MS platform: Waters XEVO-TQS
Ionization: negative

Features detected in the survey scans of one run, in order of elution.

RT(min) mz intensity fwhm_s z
4.66 135.975 1.5e6 55 -
4.66 175.221 1.2e6 21 -
4.66 156.847 1.0e6 42 -
4.70 450.814 1.8e6 24 -
4.70 179.767 1.6e6 32 -
4.70 498.951 1.4e6 55 -
4.70 479.427 1.4e6 18 -
4.70 283.606 1.4e6 82 -
4.70 171.572 1.3e6 40 -
4.70 180.279 1.2e6 53 -
4.70 252.749 1.1e6 40 -
4.70 62.347 1.0e6 18 -
4.74 498.887 1.9e6 34 -
4.74 127.973 1.5e6 55 -
4.74 127.909 1.5e6 47 -
4.74 174.773 1.4e6 29 -
4.74 203.006 1.4e6 29 -
4.74 255.950 1.3e6 32 -
4.74 252.941 1.2e6 32 -
4.74 136.680 1.0e6 26 -
4.79 136.808 1.7e6 29 -
4.79 114.528 1.6e6 142 -
4.79 179.639 1.6e6 16 -
4.79 298.650 1.6e6 87 -
4.79 116.576 1.2e6 95 -
4.79 158.960 8.3e5 21 -
4.83 141.417 1.9e6 92 -
4.83 253.390 1.7e6 34 -
4.83 449.597 1.5e6 32 -
4.83 93.208 1.2e6 21 -
4.83 179.703 1.1e6 63 -
4.83 253.197 1.1e6 32 -
4.83 127.781 1.0e6 21 -
4.88 128.101 1.6e6 24 -
4.88 127.845 1.6e6 40 -
4.88 298.970 1.4e6 40 -
4.88 59.914 1.4e6 47 -
4.88 140.393 1.3e6 29 -
4.92 253.005 2.0e6 21 -
4.92 172.788 1.9e6 82 -
4.92 150.445 1.9e6 32 -
4.92 256.014 1.8e6 58 -
4.92 88.726 1.7e6 50 -
4.92 217.923 1.7e6 26 -
4.92 137.192 1.7e6 37 -
4.92 479.491 1.6e6 29 -
4.92 298.906 1.5e6 16 -
4.92 60.107 1.4e6 42 -
4.92 59.979 1.1e6 42 -
4.92 283.734 1.1e6 16 -
4.92 284.246 9.5e5 26 -
4.92 123.619 9.0e5 16 -
4.92 158.896 7.4e5 18 -
4.96 499.079 2.1e6 42 -
4.96 173.236 1.9e6 16 -
4.96 166.130 1.7e6 42 -
4.96 135.783 1.7e6 26 -
4.96 498.823 1.4e6 119 -
4.96 157.167 1.2e6 24 -
4.96 88.982 1.1e6 121 -
4.96 158.639 1.1e6 29 -
5.01 451.070 1.9e6 42 -
5.01 282.582 1.4e6 24 -
5.01 128.229 9.2e5 21 -
5.01 94.552 7.8e5 18 -
5.05 173.044 2.0e6 16 -
5.05 115.232 1.8e6 24 -
5.05 253.261 1.7e6 37 -
5.05 174.709 1.7e6 29 -
5.05 114.464 1.5e6 53 -
5.05 478.787 1.2e6 34 -
5.05 136.040 1.1e6 32 -
5.05 126.052 7.1e5 21 -
5.09 89.110 1.4e6 34 -
5.09 127.717 1.3e6 71 -
5.09 118.625 1.1e6 50 -
5.09 216.322 1.1e6 45 -
5.09 252.813 9.0e5 21 -
5.14 451.454 1.5e6 63 -
5.14 135.719 7.2e5 21 -
5.18 201.214 1.6e6 32 -
5.18 173.172 1.4e6 63 -
5.18 156.655 1.1e6 47 -
5.18 284.310 1.1e6 29 -
5.18 59.594 1.1e6 24 -
5.18 124.131 1.0e6 18 -
5.23 256.142 1.5e6 21 -
5.23 158.511 1.2e6 24 -
5.23 117.217 1.0e6 21 -
5.27 255.694 1.5e6 55 -
5.27 94.680 1.4e6 16 -
5.27 256.078 1.3e6 24 -
5.27 136.616 8.6e5 24 -
5.31 128.037 1.8e6 29 -
5.31 173.236 1.6e6 11 -
5.31 157.103 1.5e6 69 -
5.31 252.685 9.5e5 53 -
5.36 158.896 1.3e6 24 -
5.36 498.887 1.1e6 21 -
5.36 218.115 9.5e5 21 -
5.40 175.029 1.9e6 21 -
5.40 174.965 1.9e6 55 -
5.40 450.750 1.9e6 71 -
5.40 180.215 1.4e6 100 -
5.45 174.645 1.5e6 53 -
5.45 282.582 1.2e6 32 -
5.45 156.719 1.1e6 26 -
5.45 93.016 7.3e5 26 -
5.49 119.073 2.0e6 47 -
5.49 180.151 1.8e6 50 -
5.49 174.901 1.1e6 21 -
5.53 89.174 1.5e6 18 -
5.53 174.837 1.5e6 42 -
5.53 451.262 1.0e6 47 -
5.53 253.005 9.6e5 16 -
5.53 265.041 9.1e5 32 -
5.53 179.639 8.3e5 24 -
5.58 479.171 1.6e6 42 -
5.58 174.709 1.3e6 74 -
5.58 154.606 1.3e6 42 -
5.58 174.581 1.1e6 29 -
5.58 498.695 1.0e6 16 -
5.58 89.046 9.8e5 26 -
5.58 196.988 9.4e5 21 -
5.62 165.682 2.1e6 61 -
5.62 164.337 1.9e6 29 -
5.62 166.258 1.6e6 45 -
5.62 154.798 1.3e6 32 -
5.62 94.552 1.1e6 21 -
5.62 398.899 1.0e6 26 -
5.67 134.759 1.5e6 24 -
5.67 136.104 1.2e6 45 -
5.67 59.594 9.9e5 21 -
5.71 119.009 1.6e6 29 -
5.71 121.954 1.4e6 21 -
5.71 136.744 1.2e6 40 -
5.71 451.326 1.2e6 32 -
5.71 121.634 1.1e6 24 -
5.71 256.334 1.0e6 66 -
5.75 256.206 1.8e6 90 -
5.75 194.684 1.5e6 32 -
5.75 173.044 1.4e6 24 -
5.75 498.439 1.2e6 40 -
5.75 269.010 9.7e5 29 -
5.75 218.051 9.5e5 32 -
5.80 197.885 1.9e6 16 -
5.80 94.488 1.8e6 26 -
5.80 477.763 1.7e6 29 -
5.80 137.128 1.7e6 45 -
5.80 255.822 1.6e6 32 -
5.80 478.851 1.5e6 21 -
5.80 120.418 1.3e6 66 -
5.80 196.860 1.3e6 40 -
5.80 283.734 8.4e5 26 -
5.84 165.554 1.9e6 42 -
5.84 198.077 1.8e6 16 -
5.84 232.455 1.5e6 26 -
5.84 212.097 1.5e6 26 -
5.84 233.352 1.0e6 16 -
5.84 233.224 9.0e5 18 -
5.84 265.169 7.0e5 21 -
5.89 232.519 2.0e6 16 -
5.89 232.711 1.9e6 18 -
5.89 197.756 1.8e6 16 -
5.89 155.054 1.6e6 40 -
5.89 451.006 1.6e6 82 -
5.89 175.029 1.5e6 32 -
5.89 218.243 1.3e6 29 -
5.89 60.107 1.2e6 18 -
5.93 232.583 2.0e6 26 -
5.93 451.518 1.8e6 47 -
5.93 198.141 1.7e6 13 -
5.93 197.692 1.7e6 16 -
5.93 174.901 1.5e6 18 -
5.93 194.940 1.5e6 24 -
5.93 233.288 1.4e6 34 -
5.93 123.811 1.4e6 47 -
5.93 256.078 1.2e6 18 -
5.93 212.673 1.0e6 16 -
5.97 200.765 1.3e6 18 -
5.97 128.229 1.2e6 29 -
5.97 255.950 1.1e6 24 -
6.02 59.786 2.0e6 21 -
6.02 88.790 1.1e6 26 -
6.02 135.975 1.1e6 32 -
6.06 179.511 1.4e6 26 -
6.06 127.909 1.3e6 18 -
6.06 88.726 1.3e6 24 -
6.06 498.695 1.3e6 76 -
6.10 255.758 2.0e6 32 -
6.10 136.680 1.4e6 37 -
6.10 157.039 1.3e6 34 -
6.10 284.374 1.2e6 32 -
6.10 399.219 1.0e6 18 -
6.10 156.911 9.9e5 21 -
6.15 154.990 1.5e6 29 -
6.15 187.129 1.4e6 26 -
6.15 154.734 1.4e6 66 -
6.15 154.862 1.3e6 42 -
6.15 340.965 1.2e6 21 -
6.15 398.963 8.7e5 21 -
6.19 59.914 9.7e5 40 -
6.19 268.818 7.4e5 18 -
6.24 186.873 1.7e6 29 -
6.24 136.040 1.5e6 26 -
6.24 180.215 1.4e6 29 -
6.24 135.655 1.3e6 42 -
6.24 451.198 1.3e6 42 -
6.24 341.157 1.3e6 63 -
6.24 154.798 1.2e6 34 -
6.28 166.194 1.9e6 79 -
6.28 187.001 1.7e6 21 -
6.28 116.512 1.7e6 32 -
6.28 341.029 1.6e6 24 -
6.28 164.337 1.4e6 21 -
6.28 136.872 1.3e6 45 -
6.28 158.768 9.5e5 21 -
6.32 478.723 1.9e6 29 -
6.32 200.573 1.5e6 55 -
6.32 194.491 1.4e6 18 -
6.32 136.744 1.4e6 92 -
6.32 135.911 1.3e6 58 -
6.32 156.975 1.2e6 13 -
6.37 451.070 1.5e6 24 -
6.37 151.405 1.5e6 34 -
6.37 151.341 1.5e6 53 -
6.37 180.087 1.4e6 24 -
6.37 137.192 1.4e6 26 -
6.41 253.005 1.7e6 26 -
6.41 498.631 1.5e6 32 -
6.41 194.684 1.2e6 13 -
6.41 499.079 1.1e6 24 -
6.41 125.668 1.1e6 24 -
6.41 232.647 1.0e6 24 -
6.41 267.089 9.8e5 29 -
6.46 478.787 1.7e6 32 -
6.46 264.785 1.7e6 29 -
6.46 175.093 1.1e6 40 -
6.50 146.923 1.5e6 29 -
6.50 174.965 1.5e6 32 -
6.50 265.105 1.4e6 32 -
6.50 255.950 1.4e6 45 -
6.50 186.681 1.4e6 21 -
6.50 197.756 1.4e6 21 -
6.50 154.542 1.3e6 32 -
6.50 165.746 8.9e5 11 -
6.50 60.171 8.3e5 21 -
6.54 253.133 2.0e6 26 -
6.54 173.236 1.7e6 37 -
6.54 166.258 1.6e6 32 -
6.54 200.637 1.0e6 26 -
6.54 398.771 9.7e5 45 -
6.54 146.603 8.8e5 24 -
6.59 293.145 1.7e6 29 -
6.59 146.987 1.7e6 55 -
6.59 499.015 1.0e6 34 -
6.63 136.168 1.3e6 29 -
6.63 117.217 1.1e6 16 -
6.63 77.201 8.9e5 13 -
6.63 478.979 7.1e5 21 -
6.68 180.151 1.1e6 16 -
6.68 210.433 9.7e5 24 -
6.72 256.462 1.9e6 32 -
6.72 59.722 1.7e6 34 -
6.72 498.567 1.5e6 79 -
6.72 450.878 1.4e6 55 -
6.72 133.030 1.1e6 29 -
6.72 179.959 9.1e5 21 -
6.76 256.142 1.5e6 50 -
6.76 450.686 1.3e6 26 -
6.76 479.235 1.2e6 21 -
6.76 265.041 1.2e6 21 -
6.76 180.215 1.1e6 16 -
6.76 284.246 8.5e5 34 -
6.81 478.595 1.7e6 50 -
6.81 178.422 1.6e6 18 -
6.81 253.197 1.2e6 42 -
6.81 59.594 9.9e5 11 -
6.85 232.583 1.7e6 24 -
6.85 180.023 1.6e6 58 -
6.85 146.539 1.3e6 58 -
6.85 284.054 1.3e6 34 -
6.85 478.851 8.1e5 24 -
6.90 174.709 1.8e6 18 -
6.90 398.579 1.3e6 16 -
6.94 255.566 1.9e6 87 -
6.94 173.300 1.8e6 42 -
6.94 253.261 1.4e6 11 -
6.94 265.105 1.3e6 29 -
6.94 478.787 1.3e6 45 -
6.94 255.630 1.1e6 61 -
6.94 175.157 1.1e6 21 -
6.98 115.232 1.9e6 16 -
6.98 264.849 1.5e6 40 -
6.98 212.993 1.3e6 18 -
6.98 174.901 1.2e6 58 -
6.98 281.109 1.2e6 11 -
6.98 232.647 8.8e5 37 -
6.98 61.387 7.6e5 18 -
7.03 197.244 1.8e6 55 -
7.03 479.427 1.6e6 40 -
7.03 116.512 1.6e6 45 -
7.03 196.924 1.3e6 16 -
7.03 123.875 1.2e6 34 -
7.03 266.961 1.2e6 26 -
7.03 451.198 1.1e6 18 -
7.03 398.707 8.8e5 26 -
7.03 498.951 8.7e5 24 -
7.07 146.923 1.9e6 21 -
7.07 200.829 1.5e6 66 -
7.07 450.814 1.5e6 53 -
7.07 147.244 1.3e6 26 -
7.11 196.476 1.6e6 58 -
7.11 217.411 1.6e6 21 -
7.11 59.914 1.0e6 29 -
7.11 158.639 1.0e6 13 -
7.16 116.640 1.9e6 18 -
7.16 201.214 1.4e6 63 -
7.16 197.116 1.2e6 47 -
7.20 147.051 1.7e6 24 -
7.20 210.625 1.4e6 26 -
7.20 194.427 1.3e6 26 -
7.20 451.262 1.1e6 29 -
7.20 174.517 9.6e5 34 -
7.20 147.115 9.2e5 32 -
7.25 146.667 2.0e6 40 -
7.25 146.603 1.9e6 45 -
7.25 128.165 1.8e6 37 -
7.25 166.002 1.8e6 40 -
7.25 147.179 1.5e6 24 -
7.25 59.850 1.1e6 34 -
7.25 159.024 1.1e6 18 -
7.25 201.278 1.0e6 53 -
7.29 194.555 1.9e6 18 -
7.29 253.069 1.5e6 58 -
7.29 498.567 1.4e6 18 -
7.29 123.811 9.9e5 18 -
7.29 450.750 9.6e5 42 -
7.29 200.765 8.6e5 21 -
7.29 200.637 8.3e5 21 -
7.33 137.064 1.6e6 76 -
7.33 451.326 1.4e6 11 -
7.33 209.152 1.3e6 58 -
7.33 127.909 1.3e6 66 -
7.33 136.616 1.1e6 42 -
7.38 114.592 2.1e6 26 -
7.38 155.182 1.3e6 61 -
7.38 59.979 1.2e6 16 -
7.38 150.829 9.9e5 32 -
7.42 114.464 1.8e6 37 -
7.42 137.256 1.3e6 58 -
7.42 265.169 1.1e6 53 -
7.42 127.781 1.1e6 32 -
7.42 252.877 1.0e6 26 -
7.42 128.101 8.5e5 24 -
7.42 264.657 8.2e5 32 -
7.42 498.823 6.9e5 47 -
7.47 116.448 1.5e6 34 -
7.47 200.958 1.4e6 53 -
7.47 254.606 1.3e6 34 -
7.47 121.378 1.3e6 29 -
7.51 201.086 2.0e6 40 -
7.51 232.775 1.9e6 11 -
7.51 498.759 1.5e6 45 -
7.51 255.694 1.4e6 18 -
7.51 498.503 1.3e6 42 -
7.51 155.246 1.1e6 29 -
7.51 174.581 9.9e5 29 -
7.55 120.482 1.7e6 69 -
7.55 450.622 1.5e6 29 -
7.55 146.987 1.4e6 11 -
7.55 128.037 1.4e6 82 -
7.55 147.051 1.3e6 29 -
7.55 59.786 9.7e5 26 -
7.60 233.160 2.0e6 26 -
7.60 232.583 1.5e6 40 -
7.60 232.519 1.5e6 34 -
7.60 165.618 1.4e6 21 -
7.60 172.404 1.4e6 42 -
7.60 119.329 1.2e6 16 -
7.60 253.133 1.0e6 16 -
7.64 154.798 1.9e6 40 -
7.64 136.808 1.5e6 76 -
7.64 450.686 1.1e6 13 -
7.64 79.122 1.1e6 24 -
7.64 157.103 1.0e6 24 -
7.64 208.832 8.3e5 26 -
7.64 314.142 7.3e5 16 -
7.69 478.531 1.4e6 32 -
7.69 132.390 1.2e6 37 -
7.69 60.043 1.1e6 55 -
7.69 216.386 9.2e5 37 -
7.69 478.659 8.4e5 26 -
7.73 232.711 1.8e6 40 -
7.73 253.197 1.8e6 40 -
7.73 197.949 1.5e6 24 -
7.77 154.478 1.7e6 53 -
7.77 265.105 1.6e6 18 -
7.77 292.889 1.3e6 18 -
7.77 232.455 1.1e6 37 -
